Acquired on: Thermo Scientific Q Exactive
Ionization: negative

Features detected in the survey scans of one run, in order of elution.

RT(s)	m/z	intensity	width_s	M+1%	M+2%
333	314.980	2.9e5	13	-	-
333	157.180	7.4e4	6	-	-
333	670.836	6.2e4	5	-	-
333	289.026	6.1e4	6	-	-
333	768.812	5.7e4	3	-	-
333	520.350	4.5e4	3	-	-
334	134.943	2.4e5	9	-	-
334	144.973	1.4e5	9	-	-
334	143.978	6.9e4	8	-	-
334	494.956	6.1e4	5	-	-
334	982.737	5.2e4	5	-	-
334	311.938	5.1e4	5	-	-
335	452.901	2.7e5	6	-	-
335	352.733	2.1e5	5	-	-
335	454.899	1.4e5	5	-	-
335	940.805	8.1e4	3	-	-
335	450.614	7.8e4	5	-	-
335	172.985	7.5e4	7	-	-
335	355.919	6.8e4	6	-	-
335	535.926	5.7e4	3	-	-
335	828.852	5.1e4	3	-	-
335	942.803	4.6e4	4	-	-
335	686.811	3.1e5	6	23	54
335	630.902	2.6e5	7	13	47
335	337.974	2.4e5	8	18	-
335	842.830	2.2e5	5	31	51
335	353.156	2.0e5	4	-	-
335	299.002	1.9e5	8	-	-
335	97.977	1.6e5	4	-	-
335	240.992	1.5e5	11	-	-
335	786.785	1.5e5	5	-	-
335	728.878	1.2e5	6	-	-
335	650.871	1.2e5	4	-	-
335	258.964	1.1e5	5	-	-
335	884.762	1.0e5	5	-	-
335	451.230	9.0e4	6	-	-
335	328.900	8.4e4	6	-	-
335	330.898	7.2e4	3	-	-
335	230.923	4.8e4	3	-	-
336	454.918	3.6e5	5	-	-
